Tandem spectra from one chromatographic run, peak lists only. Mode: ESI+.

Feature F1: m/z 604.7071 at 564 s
strong (>30%): 604.7070
medium (5-30%): 580.7001 602.3666 602.6158 602.8677 603.1188
weak (<5%): 200.9444 581.0349 601.4496 602.4623

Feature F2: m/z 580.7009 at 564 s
strong (>30%): 580.7003
weak (<5%): 123.0373 137.0542 181.0781 209.0697 223.0854 237.1047 293.1577 311.1334 577.3560

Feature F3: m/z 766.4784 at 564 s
strong (>30%): 766.4778
weak (<5%): 123.0364 137.0520 712.4397 722.1201 722.4537 722.7919 751.8056 763.4622 764.4532

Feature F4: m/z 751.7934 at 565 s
strong (>30%): 751.7935
weak (<5%): 123.0361 703.0936 707.4362 748.7737 749.0980 749.4500 749.7559

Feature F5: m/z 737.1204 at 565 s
strong (>30%): 737.1196
weak (<5%): 123.0360 226.9403 688.4207 719.4247 734.0975 734.4271 734.7656 735.0948 735.4197

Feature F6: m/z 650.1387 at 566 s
strong (>30%): 650.1387
medium (5-30%): 454.2643 629.3932 629.7263 630.0579 648.0497 648.3899
weak (<5%): 389.2322 447.2723 563.3486

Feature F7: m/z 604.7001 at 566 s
strong (>30%): 604.6987
medium (5-30%): 123.0343 200.9428 580.6910 601.4473 602.3612 602.4556 602.6107 602.8600 603.1169

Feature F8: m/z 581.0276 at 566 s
strong (>30%): 581.0264
medium (5-30%): 123.0376 137.0513 221.1064 579.3129
weak (<5%): 165.0493 181.0731 193.0733 209.0686 237.0995

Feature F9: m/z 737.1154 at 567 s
strong (>30%): 737.1155
weak (<5%): 658.7369 719.4224 719.6774 719.9253 720.1757 734.0933 734.4247 734.7620 735.4565

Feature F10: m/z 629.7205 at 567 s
strong (>30%): 627.8723 628.1230 629.7212
weak (<5%): 616.8640 617.1164

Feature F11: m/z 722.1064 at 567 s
strong (>30%): 722.1053
medium (5-30%): 719.4190 719.6760
weak (<5%): 673.7358 708.6648 719.7481 719.9267 720.0878 720.1776 720.4249

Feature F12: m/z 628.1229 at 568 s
strong (>30%): 628.1229
weak (<5%): 123.0348 137.0493 181.0719 195.0874 209.0690 237.0954 255.1046 624.7073 625.0481

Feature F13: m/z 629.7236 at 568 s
strong (>30%): 629.7230
medium (5-30%): 627.8755 628.1262
weak (<5%): 123.0352 616.8676 617.1234

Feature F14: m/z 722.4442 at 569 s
strong (>30%): 722.4432
weak (<5%): 708.4239 708.6724 708.9252 719.4261 719.6766 719.9272 720.1790 720.4329 720.6793

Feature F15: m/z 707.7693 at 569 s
strong (>30%): 707.7685
weak (<5%): 200.9429 336.9124 659.0757 659.4072 704.7443 705.0784 705.4203 705.7422 706.0901

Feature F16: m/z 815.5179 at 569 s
strong (>30%): 815.5192
medium (5-30%): 814.8294 815.1646 815.8339
weak (<5%): 814.5175 815.0143

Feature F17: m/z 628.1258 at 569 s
strong (>30%): 628.1238
medium (5-30%): 624.3783 624.7141 625.0481
weak (<5%): 123.0364 179.0611 181.0751 211.0824 329.1445 625.3774

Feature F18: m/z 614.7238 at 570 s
strong (>30%): 614.7227
weak (<5%): 123.0368 195.0930 197.0729 389.2372 594.8682 611.3946 611.9040 612.3988 612.8921

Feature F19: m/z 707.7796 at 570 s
strong (>30%): 707.7791
weak (<5%): 123.0375 675.6602 675.9152 687.1719 687.4227 704.7513 705.0900 705.4344

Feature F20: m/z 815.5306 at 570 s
strong (>30%): 815.5317
weak (<5%): 771.1501

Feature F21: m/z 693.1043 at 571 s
strong (>30%): 693.1044
weak (<5%): 639.0651 644.7421 675.4126 675.6595 675.9146 676.1599 690.0825 690.4157 690.7512

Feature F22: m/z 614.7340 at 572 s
strong (>30%): 614.7333
weak (<5%): 123.0397 181.0800 594.8729 595.1260 595.3762 595.6277 612.4097 612.8823 613.1305

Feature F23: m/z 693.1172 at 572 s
strong (>30%): 693.1160
weak (<5%): 226.9486 675.4252 675.6760 675.9259 676.1772 676.4296 690.4362 691.0961

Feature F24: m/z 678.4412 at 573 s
strong (>30%): 678.4413
medium (5-30%): 675.4238 675.6750 675.9256 676.1769 676.4261
weak (<5%): 200.9484 664.4193 664.6675 665.1714

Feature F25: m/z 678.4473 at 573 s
strong (>30%): 678.4463
medium (5-30%): 675.4301 675.6801 675.9315 676.1822 676.4315
weak (<5%): 200.9504 664.4232 664.6732 664.9248

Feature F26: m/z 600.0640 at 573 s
strong (>30%): 600.0635
weak (<5%): 123.0398 137.0554 181.0815 195.0973 251.1242 329.1573 583.8700 584.1271 584.3745

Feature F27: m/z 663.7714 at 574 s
strong (>30%): 663.7711
weak (<5%): 123.0406 137.0558 181.0808 644.0913 644.4251 660.7462 661.0834 661.4299 661.7766

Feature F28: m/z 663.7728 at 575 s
strong (>30%): 663.7727
weak (<5%): 123.0419 137.0586 209.0771 235.1289 252.8739 643.1609 660.7606 661.0858 661.4312

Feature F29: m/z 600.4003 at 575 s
strong (>30%): 600.3990
weak (<5%): 123.0396 137.0561 181.0818 193.0819 200.9512 237.1069 583.8793 584.1249 584.3806

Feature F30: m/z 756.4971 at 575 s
strong (>30%): 756.4968
weak (<5%): 678.4460 707.7997 708.1313 753.4753 753.8129 754.1453 754.4742

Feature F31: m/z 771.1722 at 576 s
strong (>30%): 771.1716
weak (<5%): 123.0412 226.9505 692.7977 727.1417 734.4707 756.2311 756.4904 768.4894 769.4937

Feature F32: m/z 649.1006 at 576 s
strong (>30%): 649.1006
weak (<5%): 123.0425 137.0566 181.0836 329.1574 631.4053 631.6577 631.9097 632.1664 647.4603

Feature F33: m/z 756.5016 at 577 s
strong (>30%): 756.5011
weak (<5%): 123.0406 702.1259 723.2183 753.4813 753.8171 754.4808

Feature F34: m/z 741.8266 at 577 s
strong (>30%): 741.8251
weak (<5%): 200.9521 693.1258 722.9693 723.2195 723.4674 723.7206 738.8118 739.1389 739.4724

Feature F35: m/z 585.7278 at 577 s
strong (>30%): 585.7258
medium (5-30%): 583.8777 584.1295
weak (<5%): 123.0422 137.0571 195.0988 197.0775 237.1093 582.9026 583.3862

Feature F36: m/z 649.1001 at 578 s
strong (>30%): 649.0992
weak (<5%): 123.0413 329.1561 631.4086 631.6586 631.9100 632.1576 632.4070 647.4319

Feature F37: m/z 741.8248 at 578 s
strong (>30%): 741.8243
weak (<5%): 123.0411 200.9513 722.1464 722.9632 723.2160 723.4699 723.7194 738.5016 738.7967

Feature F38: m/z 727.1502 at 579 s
strong (>30%): 727.1490
weak (<5%): 361.2728 711.9612 712.2082 712.4607 712.7063 723.4664 723.7144 723.9657 724.4600

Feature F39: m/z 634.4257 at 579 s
strong (>30%): 631.6581 631.9095 634.4239
medium (5-30%): 631.4065 632.1592 632.4116
weak (<5%): 620.4019 620.6537 632.6606

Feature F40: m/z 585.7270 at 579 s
strong (>30%): 585.7261
medium (5-30%): 583.8821 584.1305
weak (<5%): 123.0416 137.0579 195.0973 197.0767 209.0766 255.1196 583.3992

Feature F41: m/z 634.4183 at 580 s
strong (>30%): 634.4178
medium (5-30%): 631.4012 631.6516 631.9030 632.1519
weak (<5%): 620.3962 620.6454 620.8946 632.4028 632.6506

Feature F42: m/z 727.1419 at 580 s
strong (>30%): 727.1413
weak (<5%): 361.2695 711.9515 712.2006 712.4529 712.7014 712.9556 723.4611 723.7118 723.9666

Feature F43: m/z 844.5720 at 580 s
strong (>30%): 844.5717
medium (5-30%): 819.5315 819.8658 820.1987
weak (<5%): 820.5330 820.8667

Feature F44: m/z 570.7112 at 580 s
strong (>30%): 570.7109
medium (5-30%): 300.2866
weak (<5%): 123.0395 137.0561 197.0767 209.0772 237.1065 282.2766 312.3212 568.5628

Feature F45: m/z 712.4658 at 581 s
strong (>30%): 712.4651
weak (<5%): 123.0400 663.7667 693.1191 700.9457 701.1931 701.4396 709.4516 709.7307

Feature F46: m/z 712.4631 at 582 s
strong (>30%): 712.4622
weak (<5%): 123.0399 679.1782 679.4304 700.9386 701.1968 709.4482 709.7326

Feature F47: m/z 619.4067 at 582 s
strong (>30%): 619.4055
medium (5-30%): 539.9972
weak (<5%): 393.9643 413.9713 455.9760 475.9877 477.9825 558.0081 616.6387 616.8850

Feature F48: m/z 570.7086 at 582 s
strong (>30%): 570.7070
medium (5-30%): 282.2748 300.2845
weak (<5%): 123.0398 181.0786 193.0788 195.0963 301.2842 312.3195 568.5576

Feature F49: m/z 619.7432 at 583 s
strong (>30%): 619.7413
medium (5-30%): 539.9976
weak (<5%): 393.9659 455.9818 475.9853 477.9846 558.0105 616.3842 616.6346 616.8868

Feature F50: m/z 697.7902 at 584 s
strong (>30%): 697.7894
medium (5-30%): 679.1797
weak (<5%): 678.9297 679.4298 679.6832 679.9310

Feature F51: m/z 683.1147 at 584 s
strong (>30%): 683.1144
medium (5-30%): 668.1723 679.4351 679.6823 679.9331
weak (<5%): 667.9240 668.4263 668.6744 679.1785 680.1839

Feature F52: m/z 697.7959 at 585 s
strong (>30%): 697.7947
medium (5-30%): 679.1856
weak (<5%): 667.9357 668.1749 668.4325 678.9360 679.4376 679.6870 679.9395

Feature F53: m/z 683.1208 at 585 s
strong (>30%): 683.1193
medium (5-30%): 668.1796 679.4360 679.6855
weak (<5%): 667.9274 668.4311 668.6797 679.9382 680.1907 680.4332

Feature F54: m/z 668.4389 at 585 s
strong (>30%): 668.4405
weak (<5%): 123.0416 226.9479 237.1112 619.7460 652.6246 656.9202 657.1732 665.4169 666.4452

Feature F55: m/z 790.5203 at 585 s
strong (>30%): 790.5189
weak (<5%): 123.0396 712.4689 741.8241 746.1587 746.4912 770.7449 787.1612 787.5066 787.8306

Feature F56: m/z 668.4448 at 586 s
strong (>30%): 668.4451
weak (<5%): 123.0418 137.0571 226.9492 255.1187 282.2807 656.9266 657.1763 665.4408 665.7582

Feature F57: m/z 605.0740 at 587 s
strong (>30%): 605.0735
weak (<5%): 181.0836 195.0993 197.0765 200.9516 543.4742 587.3779 587.6317 602.4901 603.5029

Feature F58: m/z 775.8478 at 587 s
strong (>30%): 775.8469
weak (<5%): 697.8022 726.8158 727.1511 759.7411 759.9938 760.8362 772.4855 772.8235 773.1582

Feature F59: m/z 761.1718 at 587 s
strong (>30%): 761.1721
weak (<5%): 692.6201 712.1382 712.4734 712.8137 741.4890 748.7227 758.1447 758.4904 759.4866

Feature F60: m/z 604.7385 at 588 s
strong (>30%): 604.7380
weak (<5%): 123.0414 197.0769 200.9511 237.1106 255.1218 543.4662 557.5081 587.3763 587.6348

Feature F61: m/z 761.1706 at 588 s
strong (>30%): 761.1703
weak (<5%): 692.6151 712.1382 712.8063 726.7206 748.4831 748.9818 758.1467 758.4810 759.4799

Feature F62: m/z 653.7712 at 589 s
strong (>30%): 653.7704
medium (5-30%): 635.1611
weak (<5%): 117.0916 123.0410 604.7398 634.9132 635.4127 635.6630 635.9172 650.4136

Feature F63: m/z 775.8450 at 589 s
strong (>30%): 775.8456
weak (<5%): 123.0403 200.9505 731.4875 731.8178 732.1531 772.1551 772.4839 772.8200 773.1569

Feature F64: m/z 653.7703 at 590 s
strong (>30%): 653.7697
weak (<5%): 634.9105 635.1621 635.4117 635.6619 635.9174

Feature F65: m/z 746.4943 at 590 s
strong (>30%): 746.4938
weak (<5%): 697.7969 703.4653 726.4641 726.7164 726.8119 726.9695 727.2192 727.4716 743.4780

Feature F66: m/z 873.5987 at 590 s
strong (>30%): 873.5982
weak (<5%): 824.5477 824.8802 853.5577 853.8922 854.2290 854.5639 854.8969 870.2198 870.5499

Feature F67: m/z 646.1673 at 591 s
strong (>30%): 646.1658
medium (5-30%): 643.5236
weak (<5%): 123.0416 409.2632 417.2644 446.2837 634.9073 643.4234 643.7537 644.5262

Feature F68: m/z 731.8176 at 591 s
strong (>30%): 731.8163
weak (<5%): 123.0400 683.1212 683.4510 715.4578 715.7083 715.9561 716.2094 716.4598

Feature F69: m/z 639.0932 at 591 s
strong (>30%): 639.0927
medium (5-30%): 624.1516 635.4087 635.6608
weak (<5%): 623.9006 624.3987 624.6539 635.1597 635.9099 636.1606

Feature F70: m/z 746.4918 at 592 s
strong (>30%): 746.4919
weak (<5%): 704.7026 715.7009 715.9621 726.4624 726.7137 726.9651 727.2142 727.4664 731.4857

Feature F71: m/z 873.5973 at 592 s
strong (>30%): 873.5963
weak (<5%): 824.2065 824.5448 824.8741 825.2108 853.5546 853.8892 854.2229 854.5602 870.5527

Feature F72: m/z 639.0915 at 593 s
strong (>30%): 639.0913
weak (<5%): 623.9001 624.1508 624.4014 624.6500 635.4121 635.6588 635.9113 636.1619 636.4069

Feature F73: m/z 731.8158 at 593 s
strong (>30%): 731.8156
weak (<5%): 715.4551 715.7070 715.9557 716.2059 716.4579

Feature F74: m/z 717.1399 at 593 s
strong (>30%): 717.1399
medium (5-30%): 715.4561
weak (<5%): 704.4501 704.7020 704.9515 705.2009 715.5430

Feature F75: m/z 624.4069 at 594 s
strong (>30%): 622.0241 624.4110
medium (5-30%): 540.0015
weak (<5%): 477.9862

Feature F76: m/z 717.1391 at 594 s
strong (>30%): 717.1386
weak (<5%): 682.6891 682.9352 683.1847 704.4500 704.6981 704.9503 705.2021 715.4540

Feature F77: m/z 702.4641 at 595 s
strong (>30%): 702.4629
weak (<5%): 682.4346 682.6863 682.9374 683.1856 683.4415 698.9805 699.4775 700.4450 700.9388

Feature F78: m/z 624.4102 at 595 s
strong (>30%): 622.0226 624.4122
medium (5-30%): 540.0002
weak (<5%): 477.9843 558.0103

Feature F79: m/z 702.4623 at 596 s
strong (>30%): 702.4619
weak (<5%): 682.4340 682.6857 682.9367 683.1871 683.4374 698.9810 699.4795 700.6885 700.9412

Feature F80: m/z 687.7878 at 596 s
strong (>30%): 687.7866
medium (5-30%): 671.6752 671.9307
weak (<5%): 123.0394 668.4399 671.4276 672.1779 672.4318 685.4323 685.5648

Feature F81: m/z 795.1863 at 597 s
strong (>30%): 795.1850
weak (<5%): 716.8010 746.1589 746.4846 746.8216 775.5059 780.1710 791.8345 792.1585 792.5002

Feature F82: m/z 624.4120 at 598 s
strong (>30%): 622.0202 624.4120
medium (5-30%): 539.9991
weak (<5%): 477.9836

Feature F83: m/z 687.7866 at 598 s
strong (>30%): 687.7856
medium (5-30%): 671.6763
weak (<5%): 671.4286 671.9288 672.1776 672.4348 685.4294 685.5660

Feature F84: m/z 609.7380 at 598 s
strong (>30%): 609.7374
weak (<5%): 123.0398 137.0556 181.0805 193.0791 195.0958 200.9504 590.8737 591.1300 591.3791

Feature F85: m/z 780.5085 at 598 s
strong (>30%): 780.5092
weak (<5%): 731.4825 731.8110 732.1465 762.9811 763.2318 763.4872 777.1409 777.4921

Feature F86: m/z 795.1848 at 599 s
strong (>30%): 795.1844
weak (<5%): 750.8235 751.1580 751.4946 763.2335 780.1805 780.5104 791.8286 792.1624 793.5349

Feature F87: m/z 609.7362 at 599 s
strong (>30%): 609.7358
weak (<5%): 123.0406 200.9482 591.1249 591.3799

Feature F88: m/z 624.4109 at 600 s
strong (>30%): 622.0187 624.4105
medium (5-30%): 539.9966
weak (<5%): 558.0114

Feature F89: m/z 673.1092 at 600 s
strong (>30%): 673.1087
medium (5-30%): 671.4255
weak (<5%): 282.2754 652.6120 653.6160 660.4188 660.6702 660.9204 661.1685 670.4387

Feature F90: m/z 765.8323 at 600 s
strong (>30%): 765.8317
weak (<5%): 687.7855 716.8010 717.1376 717.4645 762.9768 763.2290 763.4858 763.7343 763.9828

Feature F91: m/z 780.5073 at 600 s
strong (>30%): 780.5070
weak (<5%): 123.0396 736.4834 736.8135 741.2216 763.4800 777.1478 777.4868

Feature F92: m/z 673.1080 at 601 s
strong (>30%): 673.1078
medium (5-30%): 671.4238
weak (<5%): 123.0379 282.2738 638.6537 652.6110 660.4152 660.6682 660.9194 661.1721

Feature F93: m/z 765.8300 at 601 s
strong (>30%): 765.8305
weak (<5%): 730.2093 750.8197 751.9721 752.2198 762.9784 763.2290 763.4810

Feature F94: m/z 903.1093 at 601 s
strong (>30%): 903.1085
weak (<5%): 843.5461 843.8782 844.2119 844.5463 858.2166 858.5524 858.8897 859.2245 901.5989

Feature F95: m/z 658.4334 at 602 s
strong (>30%): 658.4321
medium (5-30%): 638.6557
weak (<5%): 609.7386 638.4043 638.9086 639.1598 639.4095 656.4077 656.6605 656.9109

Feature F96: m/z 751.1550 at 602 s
strong (>30%): 751.1550
weak (<5%): 702.1207 702.4567 702.7929 730.4567 730.7121 730.9644 731.4714

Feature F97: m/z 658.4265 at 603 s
strong (>30%): 658.4262
medium (5-30%): 638.6487
weak (<5%): 609.7308 638.3995 638.9009 639.1508 639.4013 656.4042 656.6544 656.9095

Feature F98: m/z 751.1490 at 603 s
strong (>30%): 751.1487
weak (<5%): 718.9460 719.2000 719.4476 730.4541 730.7050

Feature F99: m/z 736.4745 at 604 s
strong (>30%): 736.4735
weak (<5%): 687.4439 687.7754 718.9484 719.1970 719.4467 719.6999 719.9518

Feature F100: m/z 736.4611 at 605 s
strong (>30%): 736.4602
weak (<5%): 718.9315 719.1843 719.4367 719.6848 719.9382

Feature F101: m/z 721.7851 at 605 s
strong (>30%): 721.7853
medium (5-30%): 718.9342 719.1854 719.4354 719.6873
weak (<5%): 707.9272 708.1776 708.4302 719.9349 720.1884

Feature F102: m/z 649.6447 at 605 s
strong (>30%): 649.6451
medium (5-30%): 395.2328 424.2546 628.7313 629.0657
weak (<5%): 419.2422 482.2921 616.3736 616.6237 648.0672

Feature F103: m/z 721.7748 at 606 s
strong (>30%): 721.7745
medium (5-30%): 718.9247 719.1732 719.4242
weak (<5%): 707.9183 708.1651 708.4167 708.6696 719.6745 719.9238

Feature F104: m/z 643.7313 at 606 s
strong (>30%): 643.7297
medium (5-30%): 627.6226
weak (<5%): 123.0335 181.0736 200.9385 627.3711 627.8733 628.1259 641.3977 641.4648

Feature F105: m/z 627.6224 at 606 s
strong (>30%): 627.6221
medium (5-30%): 123.0345 624.3834
weak (<5%): 181.0710 193.0710 195.0874 325.1413 329.1357 609.3715 624.7137

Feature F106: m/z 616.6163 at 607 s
strong (>30%): 616.6174
medium (5-30%): 123.0355 539.9724
weak (<5%): 181.0726 197.0673 311.1276 313.1429 329.1381 613.4789 614.4778

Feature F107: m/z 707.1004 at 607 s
strong (>30%): 707.0995
weak (<5%): 658.4048 658.7419 686.4050 686.6581 686.9096 687.4175 687.7554 704.1592 704.4150

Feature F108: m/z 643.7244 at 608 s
strong (>30%): 643.7239
weak (<5%): 123.0329 137.0473 200.9374 627.3682 627.6162 627.8694 628.1191 628.3732 641.3964

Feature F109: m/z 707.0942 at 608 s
strong (>30%): 707.0934
weak (<5%): 658.3975 658.7339 675.1447 686.4001 686.6519 686.9037 687.4098 704.1556 704.4089

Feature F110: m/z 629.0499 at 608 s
strong (>30%): 629.0497
medium (5-30%): 627.3666
weak (<5%): 123.0323 181.0709 616.3600 616.6104 616.8593 617.1139 627.4869

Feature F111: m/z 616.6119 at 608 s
strong (>30%): 616.6110
medium (5-30%): 181.0695 329.1343 539.9683 613.4756
weak (<5%): 123.0337 137.0473 209.0649 295.1327 614.4788

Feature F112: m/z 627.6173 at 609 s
strong (>30%): 627.6168
weak (<5%): 123.0334 137.0484 181.0714 197.0657 237.0921 447.2588 624.3754 625.3526 625.4731

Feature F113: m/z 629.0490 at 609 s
strong (>30%): 629.0480
medium (5-30%): 627.3644
weak (<5%): 123.0329 181.0689 195.0851 329.1344 616.3612 616.6085 616.8649 627.4812

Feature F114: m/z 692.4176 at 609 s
strong (>30%): 692.4174
medium (5-30%): 675.1425 675.3923
weak (<5%): 123.0321 643.7247 644.0569 674.8914 675.6424 675.8948 676.1413

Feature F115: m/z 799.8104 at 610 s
strong (>30%): 799.8101
weak (<5%): 226.9375 721.4305 721.7695 750.7813 751.1184 751.4535 755.6880 780.4634 796.4611

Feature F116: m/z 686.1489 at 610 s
strong (>30%): 686.1485
medium (5-30%): 629.0484 643.3892 643.7241 674.8926
weak (<5%): 475.2711 628.7136 629.3821 644.0544 675.1395

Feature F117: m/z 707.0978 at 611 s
strong (>30%): 707.0975
weak (<5%): 674.8990 675.1471 675.3972 686.4053 686.6552 686.9066

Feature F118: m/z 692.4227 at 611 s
strong (>30%): 692.4226
weak (<5%): 643.7321 674.8978 675.1478 675.3992 675.6469 675.9006

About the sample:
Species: Mus musculus
Mass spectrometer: maXis
Preparation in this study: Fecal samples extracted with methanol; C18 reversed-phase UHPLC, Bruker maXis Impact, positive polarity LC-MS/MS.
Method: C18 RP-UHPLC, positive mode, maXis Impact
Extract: methanol
Material: feces
Study: SEED Mouse Fecal
Accession: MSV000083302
